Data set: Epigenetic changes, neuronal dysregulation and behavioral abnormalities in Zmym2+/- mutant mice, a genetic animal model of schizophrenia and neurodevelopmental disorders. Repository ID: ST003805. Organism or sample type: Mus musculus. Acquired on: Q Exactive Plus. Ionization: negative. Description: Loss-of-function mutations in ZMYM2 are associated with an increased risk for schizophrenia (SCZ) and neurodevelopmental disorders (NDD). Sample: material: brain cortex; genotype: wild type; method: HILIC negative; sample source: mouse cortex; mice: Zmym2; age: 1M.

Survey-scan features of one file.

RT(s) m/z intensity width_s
21 97.988 8.4e5 1
21 101.036 6.3e5 1
21 115.921 4.4e5 3
21 85.041 4.2e5 1
21 112.016 2.7e5 1
21 88.041 2.5e5 1
21 127.026 2.4e5 1
21 110.000 1.9e5 2
21 84.020 1.7e5 1
21 112.052 9.6e5 2
21 73.030 2.4e5 1
21 121.030 1.3e5 3
22 116.929 5.6e5 1
22 123.012 1.2e6 5
22 77.970 3.9e5 1
22 78.967 2.9e5 4
22 123.057 2.7e5 2
22 109.996 2.4e5 9
22 110.993 1.5e5 2
22 136.937 1.4e5 2
23 73.030 2.5e5 1
23 97.988 8.8e5 2
23 100.934 4.6e5 3
23 174.059 1.3e5 5
23 73.030 2.4e5 2
23 176.984 1.5e5 42
24 112.052 1.0e6 1
24 95.997 3.2e5 5
24 89.024 2.8e5 4
24 136.937 1.8e5 10
24 176.043 6.8e5 4
24 201.989 2.0e5 41
25 169.963 5.0e5 5
25 77.970 2.7e5 7
25 100.934 4.4e5 4
26 94.981 1.5e6 32
26 123.057 2.6e5 1
26 78.967 2.0e5 8
26 158.912 6.5e5 6
26 170.960 3.4e5 42
26 194.940 1.4e5 27
27 95.997 3.4e5 6
27 73.030 2.8e5 4
27 134.000 2.8e5 28
27 182.979 5.1e5 41
27 215.005 1.6e5 40
27 123.057 3.0e5 3
29 160.912 6.2e5 15
29 299.063 2.2e5 42
29 73.030 2.5e5 1
30 112.052 1.1e6 6
30 123.057 2.8e5 3
30 90.986 1.6e6 1
30 98.025 1.3e5 53
31 202.986 1.4e5 41
31 86.000 3.0e5 1
31 101.036 1.6e5 1
31 130.087 1.5e5 12
32 123.012 8.2e5 2
32 187.973 6.3e5 42
32 73.030 2.5e5 3
33 95.997 3.2e5 2
33 97.988 9.3e5 11
33 123.012 8.0e5 2
33 89.024 4.0e5 14
33 267.036 2.5e5 41
33 246.941 3.6e5 41
33 292.892 2.8e5 42
34 169.963 5.3e5 37
34 136.937 2.3e5 2
34 188.971 4.6e5 41
34 155.947 9.0e5 19
35 112.052 9.6e5 4
35 123.057 3.0e5 3
35 123.012 9.0e5 4
35 100.934 3.9e5 3
36 158.912 6.7e5 17
37 257.047 1.5e5 42
37 73.030 2.2e5 2
37 97.988 9.1e5 3
37 253.021 3.4e5 42
38 100.934 3.7e5 6
38 78.967 1.6e5 26
38 86.000 1.9e5 1
39 141.017 1.1e6 18
39 285.047 6.5e5 42
39 123.012 6.5e5 2
39 123.057 3.1e5 5
39 73.030 2.5e5 3
39 112.052 9.5e5 2
40 95.997 3.0e5 1
40 136.937 1.7e5 6
41 89.024 4.2e5 11
41 99.006 2.0e5 9
41 77.970 2.0e5 14
41 123.012 6.9e5 3
42 119.947 3.1e5 29
42 73.030 2.7e5 2
42 100.934 3.0e5 2
42 141.017 1.2e6 7
42 160.912 6.3e5 7
42 174.955 4.4e5 42
42 123.056 2.9e5 2
43 136.937 1.9e5 4
43 95.997 3.1e5 4
43 143.992 1.6e5 40
44 112.052 1.0e6 4
44 123.057 3.1e5 6
45 158.912 6.6e5 14
45 90.986 1.4e6 4
45 97.988 9.1e5 6
45 156.944 6.4e5 42
46 95.997 3.2e5 3
46 73.030 2.4e5 2
46 136.937 1.5e5 2
47 100.934 3.4e5 2
47 123.012 6.2e5 4
47 90.986 1.4e6 3
48 97.988 9.3e5 4
48 204.971 1.6e5 41
48 141.017 1.2e6 11
48 95.997 3.3e5 2
49 112.052 9.7e5 3
50 254.961 1.9e5 42
50 123.012 5.9e5 2
50 89.024 4.4e5 1
50 233.925 1.6e5 41
50 123.057 3.0e5 2
50 95.997 2.8e5 3
51 73.030 2.5e5 2
51 97.988 8.9e5 2
51 136.937 1.9e5 5
51 99.006 2.1e5 4
52 173.958 6.9e5 42
52 112.052 1.0e6 5
52 130.087 1.7e5 23
52 92.928 1.4e5 14
52 123.012 6.0e5 2
53 97.988 8.8e5 2
53 232.925 9.1e5 42
53 90.986 1.4e6 7
53 155.947 9.3e5 7
53 119.947 2.9e5 11
53 116.973 2.2e5 40
53 113.022 2.0e5 41
53 77.970 1.6e5 16
54 73.030 2.7e5 3
55 123.057 2.7e5 2
56 73.030 2.5e5 4
56 136.937 1.7e5 6
57 112.052 1.0e6 2
57 95.997 3.2e5 5
57 123.057 2.5e5 2
57 99.006 1.9e5 4
57 155.947 8.5e5 8
58 97.988 8.7e5 6
58 100.934 3.5e5 11
59 358.947 1.4e5 38
59 276.943 1.9e5 41
60 90.986 1.2e6 9
60 303.233 1.2e6 7
60 283.265 1.2e6 10
60 703.555 1.0e6 4
60 94.981 8.8e5 6
60 123.012 5.0e5 4
60 281.249 4.0e5 19
60 675.525 3.0e5 4
60 701.540 2.9e5 4
60 100.934 3.8e5 7
60 123.056 2.8e5 3
61 134.000 2.3e5 27
61 136.937 1.3e5 2
61 99.006 1.7e5 4
61 123.057 2.7e5 2
61 165.041 1.9e5 6
62 112.052 8.8e5 1
62 97.988 9.1e5 8
62 123.012 5.1e5 2
62 95.997 2.9e5 2
62 91.022 1.3e5 7
62 709.614 1.3e5 3
62 627.534 1.7e6 3
62 625.520 1.1e6 3
62 600.515 4.3e5 3
62 598.498 3.3e5 3
63 73.030 2.6e5 2
63 536.505 1.3e5 4
63 281.108 5.5e5 2
63 233.087 1.9e5 2
63 251.098 4.2e5 2
63 223.029 3.9e5 8
63 543.296 3.4e5 6
63 263.098 2.4e5 2
64 285.223 1.7e6 7
64 324.291 6.2e5 2
64 298.276 4.0e5 2
64 309.223 2.7e5 3
64 610.545 2.4e5 7
64 596.527 2.0e5 8
64 322.276 1.9e5 2
64 370.276 1.6e5 3
64 296.260 1.6e5 3
64 515.353 1.3e5 2
64 437.292 1.0e6 6
64 90.986 9.4e5 2
64 277.123 5.0e5 3
64 563.354 3.0e5 2
64 384.313 2.8e5 5
64 461.292 2.3e5 7
64 327.233 1.8e5 7
64 346.276 1.3e5 3
64 108.996 1.6e6 2
64 95.997 2.9e5 3
64 86.000 2.4e5 2
64 235.122 1.9e5 5
64 101.036 1.6e5 1
64 94.981 8.1e5 3
64 123.012 4.5e5 4
64 706.639 2.3e5 8
64 608.527 1.8e5 7
65 293.176 8.5e5 16
65 123.057 3.0e5 3
65 652.591 2.1e5 8
65 301.167 1.7e5 11
65 112.052 9.4e5 6
65 119.017 8.2e5 58
66 76.970 1.7e6 5
66 130.087 1.6e5 17
66 193.054 4.6e5 57
66 294.180 1.8e5 16
66 176.043 9.2e5 54
66 242.177 4.4e5 16
66 208.069 2.6e5 15
66 433.297 1.9e5 13
67 209.067 2.2e5 53
67 228.161 1.3e5 15
67 73.030 2.6e5 6
67 202.054 1.3e5 54
67 236.106 3.4e5 16
68 176.047 1.2e6 59
68 108.996 1.1e6 3
68 405.229 3.4e5 11
68 221.155 4.3e5 15
68 174.059 1.8e5 15
69 95.997 3.7e5 3
69 129.061 4.0e5 1
71 115.004 5.7e5 2
72 73.030 3.0e5 3
72 115.004 9.6e5 1
72 94.981 6.1e5 2
72 95.997 3.1e5 2
72 97.988 8.7e5 3
72 121.041 1.7e5 13
73 144.046 5.0e5 9
73 99.009 6.2e5 2
73 130.064 8.9e5 2
73 128.055 6.4e5 2
73 75.009 2.1e5 4
74 73.030 3.3e5 2
74 130.064 1.3e6 1
74 97.988 8.5e5 2
75 71.014 6.6e5 3
75 128.055 9.0e5 2
75 127.004 5.4e5 4
75 75.009 3.5e5 2
75 95.997 3.3e5 3
75 123.056 2.1e5 2
75 72.993 2.0e5 3
75 227.202 1.4e5 34
76 115.004 1.6e6 4
76 125.036 5.1e5 4
76 73.030 3.6e5 2
76 98.025 1.3e5 3
76 130.064 1.6e6 2
76 97.988 8.6e5 2
76 87.009 7.5e5 5
76 127.004 5.2e5 6
76 133.051 1.9e5 11
76 129.056 1.9e5 5
76 150.032 1.4e5 11
76 112.052 1.0e6 8
76 72.993 2.7e5 2
76 241.083 1.5e6 14
76 133.014 2.3e5 11
77 111.009 8.8e5 6
77 89.024 7.6e5 13
77 101.024 3.9e5 4
77 95.997 3.2e5 2
77 115.004 1.7e6 5
77 97.988 8.9e5 2
77 71.014 8.7e5 3
77 130.058 2.3e5 11
78 76.970 1.6e6 5
78 108.996 1.2e6 2
78 94.981 5.9e5 4
78 117.019 1.6e5 12
78 99.009 1.4e6 6
78 125.036 4.9e5 4
78 142.999 3.5e5 13
78 173.009 3.3e5 12
78 165.056 1.6e5 11
78 128.055 1.2e6 7
78 75.009 3.8e5 3
79 71.014 1.0e6 2
79 85.030 7.0e5 7
79 95.997 3.8e5 3
79 108.996 9.3e5 1
79 89.024 7.9e5 2
79 83.014 6.9e5 15
79 205.036 5.6e5 14
79 143.035 2.1e5 12
80 112.052 1.6e6 4
80 108.996 9.7e5 2
80 89.024 8.0e5 2
80 125.036 4.4e5 2
80 97.988 8.7e5 4
80 101.024 5.1e5 4
81 76.970 1.5e6 4
81 130.064 1.3e6 5
82 73.030 3.4e5 1
82 89.024 8.4e5 2
82 125.036 3.5e5 4
83 128.055 7.8e5 2
83 85.030 7.3e5 4
83 94.981 5.8e5 5
83 101.024 4.7e5 2
83 296.083 2.1e5 17
83 73.030 3.4e5 3
83 111.016 1.3e5 3
83 97.988 8.3e5 4
84 89.024 9.0e5 2
84 101.024 5.2e5 2
85 71.014 9.6e5 6
85 95.997 3.1e5 5
85 184.062 1.6e5 17
85 626.349 2.3e5 35
86 73.030 3.2e5 2
86 112.023 1.2e6 4
87 101.024 5.3e5 1
87 113.024 4.9e5 7
87 85.030 7.4e5 3
88 123.056 1.9e5 3
88 76.970 1.5e6 2
88 123.012 2.8e5 23
88 111.016 2.2e5 5
89 90.986 6.0e5 4
89 134.000 2.2e5 6
89 232.925 4.4e5 25
89 76.970 1.5e6 1
89 555.351 9.4e5 39
89 581.367 3.4e5 39
90 71.014 8.7e5 1
90 85.030 6.9e5 2
90 73.030 3.7e5 4
90 506.326 1.7e5 36
90 76.970 1.6e6 2
90 602.348 3.3e5 36
90 123.056 2.2e5 2
91 89.024 1.0e6 6
91 113.025 5.7e5 2
91 130.087 1.9e5 25
91 129.019 1.1e6 2
91 101.024 6.0e5 3
91 75.009 1.8e5 5
91 409.237 1.6e5 8
92 134.047 1.3e6 34
92 108.996 8.9e5 2
92 227.068 7.2e5 17
92 94.981 5.6e5 8
92 245.078 4.9e5 17
92 73.030 3.3e5 1
93 129.019 9.0e5 2
93 73.030 3.4e5 4
93 95.997 3.1e5 4
93 97.988 8.7e5 2
93 582.379 7.0e5 37
93 94.981 5.7e5 3
93 85.030 6.7e5 2
94 108.996 7.6e5 2
94 193.072 3.5e5 17
94 89.024 1.2e6 4
94 113.024 7.2e5 6
94 101.024 6.1e5 3
94 76.970 1.4e6 1
94 155.010 1.1e6 55
94 122.976 1.3e5 34
95 97.988 8.6e5 4
95 112.017 3.5e5 7
95 134.000 2.2e5 5
96 76.970 1.3e6 3
96 95.997 3.3e5 6
97 129.019 4.6e5 2
97 85.030 7.1e5 6
98 122.025 2.5e5 3
99 89.024 1.5e6 3
99 101.024 8.3e5 4
99 149.046 2.9e5 14
99 123.057 2.6e5 12
99 124.052 1.7e5 10
99 97.988 8.2e5 2
